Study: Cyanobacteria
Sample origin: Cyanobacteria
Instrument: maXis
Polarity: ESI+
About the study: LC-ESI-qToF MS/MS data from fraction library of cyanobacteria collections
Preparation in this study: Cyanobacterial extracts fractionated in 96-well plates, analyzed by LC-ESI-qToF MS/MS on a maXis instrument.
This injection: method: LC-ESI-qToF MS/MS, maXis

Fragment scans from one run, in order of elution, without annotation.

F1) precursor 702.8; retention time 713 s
135.1,7
137.1,9
159.0,31
160.8,7
227.0,100
228.0,15
289.1,14
292.0,8
345.2,27
361.1,11
362.9,30
367.9,7
379.5,7
401.2,15
402.2,13
430.9,74
431.9,9
481.2,8
494.6,9
498.9,27
566.9,19
568.9,10
686.7,7
699.0,10
699.4,11
699.5,18
700.0,9
702.8,10

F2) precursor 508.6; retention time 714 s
126.1,4
205.2,5
227.0,7
254.3,4
256.3,5
256.3,4
257.1,6
282.2,4
284.3,6
306.9,8
315.2,6
345.0,4
351.2,5
371.2,7
371.2,5
372.2,4
409.2,4
440.8,4
442.9,5
444.2,5
466.5,5
471.8,4
474.3,5
505.5,4
506.4,5
506.6,8
508.4,7
508.6,100

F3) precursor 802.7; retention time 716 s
130.0,12
159.0,24
160.0,10
187.0,8
190.1,11
227.0,100
229.0,8
294.9,8
310.9,8
357.9,9
362.9,46
415.3,9
430.9,26
465.3,8
495.6,9
498.9,31
521.3,8
556.3,9
566.9,17
615.8,9
634.9,8
635.9,8
694.8,9
726.8,9
776.7,13
799.5,12
800.5,8
800.8,8

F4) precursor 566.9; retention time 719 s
154.9,6
159.0,49
160.0,6
161.0,6
227.0,100
227.0,6
228.0,18
235.1,8
239.2,7
254.3,6
283.3,7
284.3,7
294.9,27
362.9,46
363.9,11
430.9,39
432.9,7
498.9,8
510.6,6
520.5,6
522.6,31
563.3,14
563.9,11
564.4,7
564.6,11
564.6,10
566.6,21
566.9,6

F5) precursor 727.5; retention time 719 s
52.2,5
78.0,6
119.1,10
129.1,7
159.0,6
173.2,5
218.9,5
227.0,21
228.0,6
252.9,9
277.2,6
284.9,5
362.9,10
420.9,6
430.9,9
431.9,6
658.4,6
663.5,5
681.5,5
685.4,35
686.4,13
689.4,6
693.9,5
719.5,6
725.5,7
725.5,7
727.5,100
727.6,6

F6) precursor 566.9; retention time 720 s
84.9,8
91.0,9
159.0,52
183.1,10
227.0,93
229.0,8
229.1,8
268.2,8
282.3,23
294.9,22
295.9,7
301.0,9
362.9,100
364.9,8
430.9,50
431.9,11
432.9,9
479.5,8
497.0,11
522.6,20
532.4,8
549.6,9
563.5,8
563.8,9
564.6,20
565.3,9
566.6,26
566.9,9

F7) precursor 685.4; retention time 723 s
82.0,1
159.0,1
227.0,3
362.9,2
378.3,1
379.9,1
383.4,1
421.2,1
429.1,1
429.3,1
452.7,1
481.3,1
523.6,1
542.3,1
558.0,2
566.6,1
584.7,2
651.9,1
666.5,2
675.4,2
683.4,10
683.5,1
683.6,1
683.8,1
685.0,1
685.3,1
685.4,100
685.6,2

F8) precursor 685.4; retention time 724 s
201.0,1
439.2,1
665.5,1
683.4,2
685.4,100
685.5,1

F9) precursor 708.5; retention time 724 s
226.9,5
345.2,7
346.2,3
363.2,3
383.1,8
410.1,3
436.2,3
439.2,24
440.2,10
441.2,3
495.3,100
496.3,24
497.3,9
551.3,48
552.3,18
553.3,8
607.4,22
607.5,4
608.4,6
609.4,6
663.5,63
664.5,41
665.5,10
666.5,3
704.4,4
705.4,4
706.4,5
708.5,85

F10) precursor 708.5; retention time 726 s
227.0,1
289.1,2
345.2,1
383.1,3
401.2,1
439.2,17
440.2,5
495.3,75
496.3,23
497.3,4
498.3,2
551.3,44
552.3,16
553.3,3
607.4,15
608.4,8
609.4,1
663.5,91
663.7,1
664.5,38
665.5,10
666.4,2
704.4,3
705.4,2
705.5,1
706.4,2
706.5,1
708.5,100

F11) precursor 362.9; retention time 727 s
91.0,4
108.1,4
159.0,72
162.5,4
164.1,5
173.1,4
179.1,5
223.7,5
227.0,100
228.0,8
250.9,4
269.9,4
294.9,5
317.2,5
360.7,5
361.1,8
361.2,4
361.2,7
362.7,4
362.7,5
363.0,4
363.2,8
363.2,5
363.3,5

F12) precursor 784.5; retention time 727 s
47.1,5
55.8,5
72.4,6
79.3,5
107.1,14
118.1,9
118.1,7
122.1,100
123.1,13
124.1,27
125.1,5
176.0,6
227.0,7
243.9,5
362.9,6
430.9,8
449.2,6
452.3,5
495.3,9
496.3,5
498.9,6
516.9,6
580.8,5
663.4,10
664.5,6
685.4,20
686.4,14
687.5,5

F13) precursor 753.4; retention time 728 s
94.1,3
159.0,3
227.0,11
266.0,3
294.9,3
405.3,3
481.8,3
655.3,5
664.5,3
685.4,65
686.4,30
687.4,10
688.4,3
693.3,7
694.4,4
708.4,3
709.4,100
710.4,47
711.1,3
711.4,63
712.4,23
713.1,3
713.4,6
727.5,3
730.4,3
751.4,3
751.5,3
753.4,9

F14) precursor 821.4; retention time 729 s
130.0,7
146.1,8
156.1,7
157.1,9
158.1,8
159.0,8
160.1,7
162.0,7
162.1,7
216.9,7
227.0,16
294.9,8
296.9,11
362.9,9
371.1,8
422.9,8
430.9,9
447.9,7
496.9,8
564.7,7
685.4,100
685.6,9
686.4,28
687.4,27
703.9,7
818.6,13
821.4,7
821.6,15

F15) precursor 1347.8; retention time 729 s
227.0,13
243.9,6
362.9,7
367.2,6
392.9,7
409.2,9
430.9,14
486.7,6
498.9,7
535.1,6
566.9,10
634.9,18
636.9,7
669.3,8
685.4,100
685.5,11
686.4,8
686.4,45
686.5,12
687.4,29
770.9,10
855.8,7
927.0,9
978.1,6
1000.4,7
1017.3,7
1110.7,8
1347.9,22

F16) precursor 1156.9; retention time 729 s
159.0,16
227.0,20
228.0,8
294.9,5
362.9,11
410.4,7
430.9,7
447.9,5
492.2,6
494.6,100
495.6,19
496.6,23
498.9,17
499.9,6
520.3,7
541.3,6
686.4,6
848.9,6
990.8,6
1010.8,5
1024.8,5
1077.2,5
1088.8,6
1093.3,5
1121.9,5
1153.3,5
1155.1,6
1157.0,11

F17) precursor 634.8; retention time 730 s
93.7,8
109.5,8
159.0,56
227.0,100
228.0,8
229.0,10
258.3,8
294.9,9
311.3,9
322.3,7
341.2,8
362.9,64
363.9,9
428.9,8
429.2,7
430.9,81
447.3,7
498.9,25
500.0,8
509.2,7
510.6,9
536.6,9
565.5,17
566.5,12
567.5,8
569.4,7
617.4,8
632.3,8

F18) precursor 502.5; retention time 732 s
144.9,10
159.0,9
184.9,9
227.0,45
228.0,11
229.0,9
268.3,10
294.9,11
320.9,21
335.2,8
362.9,12
388.8,6
430.9,9
431.9,8
457.3,8
459.2,13
496.8,10
499.3,8
499.4,9
500.5,7
500.5,23
502.3,16
502.4,7
502.5,100
502.6,6

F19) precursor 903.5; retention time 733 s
159.0,22
227.0,100
227.1,13
244.2,11
294.9,23
362.9,55
430.9,40
451.4,12
498.9,14
515.2,13
543.3,15
547.3,20
548.3,11
566.9,44
575.3,33
576.3,23
577.3,14
606.3,17
634.9,42
647.5,11
661.3,25
662.3,11
702.9,32
770.9,30
838.8,12
871.5,13
899.7,23
903.6,73

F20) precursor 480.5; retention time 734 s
107.3,2
154.7,2
169.0,3
173.0,2
228.2,7
256.3,8
257.3,7
280.0,3
282.3,2
283.3,2
298.3,2
325.1,2
326.3,2
337.9,3
340.4,2
352.4,2
414.3,3
420.2,3
435.3,2
441.8,2
442.3,4
442.3,2
477.2,2
477.5,2
478.5,2
478.5,3
480.3,2
480.5,100

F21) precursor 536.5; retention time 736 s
107.7,3
153.1,3
177.1,3
227.0,5
238.1,3
238.9,4
239.1,3
240.3,3
258.3,4
266.0,3
270.3,3
271.3,3
284.3,11
329.0,3
354.4,3
392.4,4
451.8,3
453.8,5
471.8,4
482.5,3
492.6,3
518.5,3
520.6,3
533.3,4
534.4,4
534.6,4
536.6,100
536.8,3

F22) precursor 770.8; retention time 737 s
159.0,30
174.2,6
180.2,9
187.0,6
212.3,9
227.0,100
227.0,7
229.0,6
311.3,6
362.9,39
363.9,10
430.9,37
431.9,11
432.9,6
441.3,6
498.9,50
499.9,8
502.9,7
527.8,6
537.9,6
566.9,44
632.6,6
634.9,16
680.9,7
693.9,7
702.9,9
704.9,6
770.5,7

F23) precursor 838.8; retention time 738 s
151.1,7
159.0,14
160.0,7
227.0,100
228.0,9
266.0,17
291.2,10
294.9,7
362.9,19
393.1,5
430.9,35
442.4,6
447.3,5
485.4,6
495.6,5
498.9,10
566.9,25
567.9,8
568.9,6
634.9,21
657.8,7
702.9,30
703.9,12
704.9,7
770.9,13
836.5,5
836.7,5
838.6,7

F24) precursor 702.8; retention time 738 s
60.6,8
159.0,28
227.0,100
228.0,8
229.0,10
281.3,9
331.3,10
340.7,7
362.9,49
363.9,12
430.8,8
430.9,73
474.0,7
475.6,7
495.3,12
498.9,24
499.9,12
515.8,7
566.9,36
567.9,8
634.9,10
639.4,7
669.5,7
683.5,7
699.0,8
699.5,8
699.5,16
702.9,10

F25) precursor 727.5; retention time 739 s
159.0,4
227.0,6
230.9,3
249.2,3
251.1,3
294.9,4
320.9,3
475.4,3
479.4,5
490.5,3
520.9,4
550.6,3
592.8,3
608.9,3
657.4,6
658.4,3
683.4,4
685.4,100
686.4,34
686.9,3
687.4,17
701.6,3
703.4,3
709.6,3
726.0,4
727.2,3
727.5,13
727.5,19

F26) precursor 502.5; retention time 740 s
59.0,2
91.0,2
106.1,2
130.0,2
160.0,2
163.0,2
227.0,11
228.0,3
231.1,2
266.0,2
301.0,2
317.1,2
318.9,2
360.8,2
362.9,2
363.9,3
369.2,2
391.5,2
419.4,2
437.2,2
441.6,2
456.9,2
459.0,2
466.3,2
499.4,2
500.5,10
502.5,100
502.8,2

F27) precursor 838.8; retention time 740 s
109.9,6
115.9,6
159.0,20
227.0,100
228.0,9
266.0,7
294.9,6
305.1,6
356.2,7
362.9,29
375.5,6
430.9,29
431.9,6
432.9,7
494.6,10
498.9,11
566.9,25
567.9,9
573.5,6
587.5,7
634.9,13
641.1,6
702.9,25
704.9,6
744.9,6
757.0,6
770.9,14
838.8,7

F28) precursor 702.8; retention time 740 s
46.0,8
83.7,9
107.3,8
151.2,10
158.6,7
159.0,49
161.0,7
227.0,100
229.0,8
284.3,8
345.2,7
362.9,42
363.9,8
371.2,7
430.9,73
431.9,18
498.9,54
500.9,8
559.9,8
566.9,17
634.6,7
634.9,7
643.4,8
645.6,7
670.0,7
699.0,13
699.5,12
702.9,8

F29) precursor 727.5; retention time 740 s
227.0,10
227.9,6
232.9,4
252.9,4
285.2,4
312.0,4
318.9,4
318.9,4
320.9,4
404.9,4
420.8,4
443.9,4
469.9,5
566.9,4
683.4,4
685.4,100
685.9,4
686.4,32
687.4,8
723.6,4
724.7,5
725.2,5
727.3,4
727.3,5
727.4,5
727.5,16
727.6,4
727.8,5

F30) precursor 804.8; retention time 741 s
80.1,9
115.1,7
146.1,12
159.0,23
195.1,7
227.0,100
228.0,9
266.0,7
295.0,7
323.0,10
354.0,7
362.9,25
419.3,8
430.9,18
447.9,7
498.9,10
522.6,9
523.6,7
524.6,9
534.5,7
566.9,11
569.9,9
642.8,7
672.5,9
674.0,9
734.8,7
745.1,10
802.6,7

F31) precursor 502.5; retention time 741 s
97.1,2
159.0,2
218.9,2
227.0,12
228.0,2
229.0,2
252.9,2
266.0,2
281.7,2
288.2,2
296.9,2
319.2,2
331.2,2
431.3,2
432.9,2
434.9,3
435.3,2
437.2,3
458.9,4
459.2,2
485.2,2
499.4,2
500.5,5
502.3,2
502.3,2
502.5,100
502.6,2
502.8,2

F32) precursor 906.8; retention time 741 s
157.0,7
159.0,24
227.0,100
228.0,12
362.9,31
375.3,7
430.9,8
460.2,7
473.2,7
487.3,10
489.3,9
498.9,27
505.2,7
515.2,12
519.2,13
521.3,12
530.0,7
547.3,15
566.9,15
575.3,26
576.3,20
577.3,7
634.9,18
661.3,9
702.9,12
770.9,12
903.6,47
904.6,21

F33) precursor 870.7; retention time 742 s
91.0,9
98.0,11
135.0,9
141.4,9
159.0,20
189.0,10
216.9,10
227.0,100
228.0,17
294.9,10
377.3,10
409.3,9
414.9,9
430.9,20
457.8,9
468.4,11
498.9,16
515.9,12
566.9,23
613.5,10
702.8,13
702.9,20
728.4,14
757.6,10
828.6,10
868.6,14
868.8,12
870.7,10

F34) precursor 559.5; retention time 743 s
144.9,4
146.1,5
218.9,3
227.0,13
228.0,4
230.9,4
266.0,4
288.2,4
288.4,5
290.4,4
294.2,5
311.0,4
362.9,4
392.3,4
411.0,4
414.6,4
424.1,4
467.5,4
477.0,4
483.6,3
491.2,4
493.7,3
494.4,3
555.9,4
557.5,5
559.2,4
559.4,17
559.5,100

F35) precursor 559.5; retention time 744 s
227.0,7
282.3,9
289.9,7
298.4,6
341.5,6
354.9,7
357.1,10
362.9,7
391.0,7
411.3,6
422.9,6
425.1,7
478.6,6
500.3,6
524.9,7
533.4,8
537.9,6
549.7,9
555.8,6
556.9,7
557.3,7
557.4,6
559.2,7
559.3,7
559.4,14
559.4,8
559.5,100
559.6,82

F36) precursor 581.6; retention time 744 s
191.1,9
227.0,17
254.3,17
270.3,12
274.0,13
281.3,9
282.3,29
362.9,15
378.9,9
379.9,9
380.4,9
480.5,35
492.5,13
502.5,16
511.9,9
518.6,9
520.5,10
525.2,12
536.6,100
537.5,37
537.6,54
538.6,9
544.8,10
562.6,9
578.6,17
579.5,11
581.4,14
581.6,14

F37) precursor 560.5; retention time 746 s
216.9,4
276.9,4
303.2,4
313.3,4
330.8,4
349.8,6
357.2,4
357.9,5
362.9,5
378.2,4
385.5,5
388.9,4
415.6,5
480.5,4
487.0,4
493.1,4
514.5,4
516.6,4
524.4,4
526.8,5
557.4,4
557.4,4
557.5,4
557.5,6
558.5,90
558.6,100
560.5,28
560.7,4

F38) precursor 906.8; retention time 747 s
112.6,9
169.7,9
227.0,100
294.9,14
362.9,78
396.5,9
430.9,50
443.3,11
498.9,19
499.9,16
520.3,15
547.3,13
564.5,10
566.9,28
567.9,11
576.3,10
606.3,11
634.9,14
699.5,15
702.9,19
734.6,10
770.8,61
781.6,15
838.8,19
839.8,12
903.6,32
904.6,25
906.8,27

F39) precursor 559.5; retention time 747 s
111.1,9
208.0,7
212.1,7
227.0,17
245.2,6
269.0,6
287.0,8
328.9,7
330.8,8
331.0,9
354.9,8
374.1,6
381.2,8
407.9,8
420.9,7
426.9,8
495.3,7
511.5,7
527.4,6
555.8,9
556.6,7
557.3,7
557.5,7
559.1,7
559.3,7
559.4,29
559.5,100
559.6,60

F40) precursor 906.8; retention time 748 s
101.7,6
159.0,12
227.0,100
228.0,10
229.0,6
311.3,6
362.9,42
428.9,6
430.9,28
431.9,10
498.9,15
503.3,6
566.9,22
575.3,16
576.3,10
605.9,8
634.9,28
635.9,7
661.3,9
702.9,25
770.9,31
771.9,6
782.6,6
838.8,13
871.6,6
903.6,10
904.6,24
906.8,10

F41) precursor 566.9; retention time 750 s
69.0,5
75.7,7
91.0,7
123.1,6
153.1,5
157.0,5
159.0,26
159.7,6
160.0,6
227.0,100
228.0,13
283.3,10
284.3,5
294.9,22
299.2,6
312.3,6
354.2,5
362.9,44
363.9,9
364.9,8
430.9,60
431.9,11
432.9,6
498.9,8
500.9,5
523.2,5
532.4,5
565.3,8

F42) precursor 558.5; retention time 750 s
96.1,9
130.0,6
159.0,11
203.9,7
205.1,6
218.9,6
227.0,15
227.5,7
247.0,7
291.4,5
313.3,5
341.2,6
352.9,7
354.9,6
379.8,6
381.0,10
418.3,6
420.9,4
425.1,7
426.9,5
493.0,7
493.2,8
510.6,15
527.1,7
556.5,5
558.5,14
558.6,100

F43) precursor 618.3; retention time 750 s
80.0,5
99.8,5
216.9,4
226.9,9
231.0,5
254.1,8
271.1,5
299.0,5
299.1,4
315.1,100
316.1,22
317.1,33
331.0,4
333.1,49
334.1,10
335.1,19
521.2,46
522.2,6
523.2,37
524.2,7
525.2,4
562.3,14
563.2,6
577.3,78
578.3,20
579.3,27
580.3,8
581.5,5

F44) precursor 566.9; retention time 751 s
91.0,5
98.2,6
99.2,5
146.3,7
159.0,55
226.9,100
227.9,10
259.0,5
294.9,18
344.8,5
362.9,54
364.9,9
392.0,5
422.9,6
430.9,35
431.9,9
432.9,5
435.1,5
483.5,5
498.9,17
501.0,5
523.5,9
530.5,11
537.5,5
548.5,5
563.4,6
566.6,7
566.9,9

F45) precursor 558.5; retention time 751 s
124.8,7
159.0,6
216.9,9
218.9,6
226.9,15
305.1,6
306.3,7
308.9,8
328.8,8
352.9,7
354.9,7
355.0,7
357.1,7
362.9,8
371.1,7
388.8,7
399.1,8
420.4,7
420.9,8
495.4,7
503.3,7
505.8,8
529.3,7
555.5,7
556.4,6
558.3,6
558.5,12
558.5,100
